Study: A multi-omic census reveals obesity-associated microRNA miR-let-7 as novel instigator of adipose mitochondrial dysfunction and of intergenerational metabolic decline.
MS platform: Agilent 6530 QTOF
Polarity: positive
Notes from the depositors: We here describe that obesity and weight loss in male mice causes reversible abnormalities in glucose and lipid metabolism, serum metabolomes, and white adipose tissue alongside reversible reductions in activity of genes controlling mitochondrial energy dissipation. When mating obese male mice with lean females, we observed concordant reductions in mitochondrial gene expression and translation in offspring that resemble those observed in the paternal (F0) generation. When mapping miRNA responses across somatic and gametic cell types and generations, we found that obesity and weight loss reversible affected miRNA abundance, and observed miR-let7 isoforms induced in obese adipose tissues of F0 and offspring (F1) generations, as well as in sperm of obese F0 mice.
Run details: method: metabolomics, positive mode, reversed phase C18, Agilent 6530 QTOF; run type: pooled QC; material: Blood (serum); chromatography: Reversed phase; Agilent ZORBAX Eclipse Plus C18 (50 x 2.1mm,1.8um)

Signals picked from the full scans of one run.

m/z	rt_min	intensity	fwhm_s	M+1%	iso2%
331.214	7.56	6.6e2	4	-	-
704.010	7.56	6.3e2	11	-	-
116.107	7.57	1.0e3	16	-	-
322.293	7.57	8.0e2	3	-	-
243.132	7.57	8.0e2	3	-	-
243.941	7.57	5.9e2	9	-	-
182.190	7.57	2.0e3	66	-	-
385.287	7.57	1.1e3	5	-	-
380.332	7.57	1.1e3	9	-	-
271.155	7.57	1.1e3	10	-	-
64.106	7.57	7.9e2	3	-	-
523.338	7.57	7.6e2	4	-	-
663.454	7.57	7.4e2	5	-	-
352.338	7.58	1.1e3	13	-	-
468.400	7.58	8.1e2	2	-	-
888.543	7.58	7.8e2	7	-	-
360.342	7.58	1.2e3	12	-	-
136.056	7.58	1.1e3	5	-	-
509.293	7.58	7.5e2	6	-	-
508.327	7.58	6.9e2	3	-	-
139.120	7.58	6.5e2	16	-	-
434.336	7.59	3.0e3	2	-	-
501.168	7.59	1.1e3	4	-	-
159.026	7.59	1.0e3	7	-	-
167.036	7.59	9.2e2	13	-	-
497.339	7.59	7.1e2	3	-	-
232.170	7.59	7.0e2	3	-	-
487.168	7.59	7.0e2	4	-	-
425.294	7.59	6.9e2	6	-	-
725.514	7.59	6.7e2	7	-	-
406.203	7.59	2.4e3	38	-	-
150.029	7.59	1.2e3	3	-	-
681.487	7.59	8.8e2	18	-	-
167.033	7.59	7.4e2	5	-	-
815.507	7.59	7.0e2	15	-	-
385.294	7.60	1.3e3	3	-	-
456.312	7.60	7.9e2	3	-	-
356.353	7.60	7.4e2	6	-	-
699.413	7.60	7.0e2	8	-	-
728.478	7.60	6.7e2	6	-	-
215.128	7.60	6.1e2	3	-	-
844.521	7.60	1.9e3	5	46	50
65.019	7.60	1.3e3	22	-	-
716.123	7.60	1.0e3	38	42	-
361.218	7.60	6.6e2	2	-	-
682.001	7.60	6.4e2	7	-	-
399.218	7.61	1.5e3	5	-	-
339.270	7.61	1.4e3	8	-	-
379.260	7.61	1.3e3	3	-	-
329.193	7.61	8.7e2	9	-	-
805.448	7.61	7.4e2	2	-	-
261.130	7.62	1.8e3	12	-	-
800.490	7.62	1.5e3	5	61	56
383.203	7.62	1.3e3	10	-	-
385.286	7.62	1.2e3	4	-	-
147.077	7.62	1.1e3	3	-	-
501.163	7.62	1.1e3	2	-	-
135.005	7.62	8.1e2	2	-	-
360.343	7.63	7.6e2	2	-	-
108.079	7.63	7.6e2	7	-	-
983.711	7.63	6.8e2	7	-	-
357.273	7.63	6.1e2	2	-	-
362.924	7.63	1.2e3	6	-	-
496.336	7.63	9.0e2	6	-	-
468.409	7.63	7.5e2	2	-	-
376.244	7.63	7.4e2	4	-	-
114.068	7.64	2.1e3	20	-	-
756.468	7.64	1.7e3	6	43	-
430.914	7.64	1.4e3	8	-	-
418.299	7.64	6.1e2	4	-	-
944.994	7.64	1.3e3	80	-	-
379.266	7.64	9.5e2	2	-	-
279.155	7.64	7.0e2	5	-	-
399.221	7.65	2.0e3	2	29	-
455.303	7.65	1.5e3	6	-	-
294.180	7.65	1.4e3	13	-	-
331.210	7.65	9.4e2	8	-	-
343.371	7.65	8.5e2	3	-	-
352.895	7.65	7.5e2	12	-	-
500.376	7.65	6.2e2	4	-	-
471.283	7.65	6.2e2	3	-	-
457.154	7.65	5.8e2	5	-	-
441.461	7.65	2.0e3	5	-	-
216.923	7.65	1.1e3	37	-	-
712.436	7.65	1.1e3	3	-	-
459.281	7.65	9.6e2	3	-	-
780.538	7.65	8.3e2	8	-	-
145.080	7.66	2.3e3	3	-	-
159.021	7.66	8.4e2	3	-	-
243.130	7.66	7.2e2	7	-	-
116.110	7.66	7.1e2	4	-	-
683.970	7.66	6.2e2	6	-	-
383.208	7.66	9.9e2	4	-	-
360.339	7.66	9.7e2	7	-	-
195.123	7.67	1.1e3	19	-	-
379.260	7.67	7.2e2	6	-	-
668.407	7.67	7.1e2	4	-	-
380.334	7.67	6.1e2	3	-	-
407.203	7.69	9.8e2	5	-	-
703.498	7.69	9.6e2	6	-	-
91.505	7.69	7.5e2	7	-	-
279.158	7.69	6.5e2	6	-	-
648.462	7.69	6.1e2	4	-	-
309.132	7.69	5.9e2	6	-	-
997.694	7.70	8.8e2	16	-	-
767.538	7.70	7.6e2	4	-	-
356.351	7.70	6.2e2	4	-	-
132.101	7.70	6.1e2	4	-	-
261.134	7.70	1.7e3	3	-	-
343.376	7.70	6.5e2	3	-	-
406.204	7.71	2.9e3	18	-	-
362.928	7.71	1.2e3	45	-	-
271.153	7.71	1.1e3	11	-	-
64.103	7.71	9.1e2	22	-	-
329.187	7.71	8.7e2	3	-	-
637.463	7.71	8.4e2	5	-	-
617.882	7.71	7.9e2	2	-	-
661.953	7.71	5.8e2	5	-	-
692.494	7.71	5.8e2	5	-	-
200.238	7.72	9.6e2	4	-	-
426.315	7.72	9.3e2	5	-	-
445.286	7.72	5.8e2	4	-	-
447.345	7.72	3.0e3	29	-	-
276.168	7.72	2.0e3	34	-	-
688.512	7.72	8.3e2	7	63	-
102.209	7.72	8.1e2	9	-	-
425.211	7.72	8.0e2	8	-	-
556.859	7.72	6.2e2	4	-	-
771.494	7.72	6.1e2	5	-	-
399.211	7.73	1.2e3	4	-	-
328.385	7.73	9.2e2	16	-	-
434.197	7.73	7.8e2	11	-	-
256.182	7.73	6.0e2	2	-	-
455.309	7.73	1.7e3	12	-	-
459.275	7.73	1.2e3	15	-	-
147.079	7.73	9.7e2	4	-	-
522.598	7.73	8.9e2	10	-	-
147.110	7.73	6.5e2	11	-	-
469.254	7.73	6.2e2	6	-	-
100.187	7.74	1.1e3	3	-	-
780.545	7.74	8.7e2	6	-	-
468.403	7.74	7.1e2	6	-	-
663.457	7.74	6.7e2	6	-	-
502.375	7.74	6.0e2	12	-	-
407.209	7.74	9.1e2	2	-	-
637.971	7.74	7.8e2	9	-	-
361.217	7.74	6.2e2	3	-	-
683.421	7.74	5.9e2	3	-	-
145.080	7.75	2.1e3	1	-	-
430.914	7.75	1.4e3	10	-	-
566.894	7.75	7.6e2	9	-	-
106.087	7.75	7.2e2	9	-	-
771.480	7.75	6.2e2	9	-	-
429.301	7.75	8.3e2	3	-	-
337.163	7.75	6.7e2	3	-	-
339.268	7.75	6.6e2	6	-	-
780.553	7.75	6.1e2	2	-	-
355.273	7.75	5.9e2	2	-	-
270.975	7.75	5.8e2	4	-	-
501.165	7.76	1.2e3	22	-	-
284.332	7.76	6.3e2	1	-	-
496.333	7.76	6.1e2	4	-	-
681.994	7.76	6.0e2	12	-	-
422.325	7.76	2.5e3	16	-	-
100.184	7.76	1.1e3	3	-	-
363.171	7.76	1.0e3	3	-	-
116.106	7.76	9.6e2	9	-	-
605.417	7.76	6.1e2	5	-	-
212.123	7.76	5.9e2	4	-	-
276.171	7.77	1.5e3	7	-	-
637.468	7.77	9.5e2	3	-	-
352.340	7.77	9.4e2	6	-	-
393.296	7.77	6.9e2	8	-	-
352.901	7.77	6.5e2	4	-	-
356.345	7.77	5.8e2	5	-	-
171.072	7.77	5.8e2	3	-	-
159.026	7.78	1.4e3	8	-	-
304.300	7.78	1.2e3	15	-	-
615.449	7.78	9.6e2	6	52	-
644.490	7.78	9.0e2	3	-	-
418.302	7.78	6.3e2	4	-	-
279.153	7.78	5.8e2	3	-	-
298.346	7.78	1.1e3	30	-	-
513.413	7.78	1.0e3	5	-	-
368.428	7.78	9.1e2	6	-	-
561.380	7.78	8.8e2	4	-	-
685.441	7.78	6.3e2	3	-	-
458.282	7.79	2.0e3	17	-	-
135.002	7.79	1.1e3	12	-	-
149.123	7.79	7.5e2	4	-	-
474.334	7.79	7.4e2	2	-	-
194.152	7.79	7.1e2	9	-	-
648.461	7.79	6.2e2	2	-	-
736.517	7.79	6.2e2	4	-	-
186.000	7.79	6.1e2	6	-	-
434.334	7.79	2.9e3	15	31	-
663.445	7.79	7.6e2	3	-	-
102.081	7.79	7.0e2	7	-	-
901.435	7.79	6.8e2	13	-	-
383.208	7.80	1.0e3	6	-	-
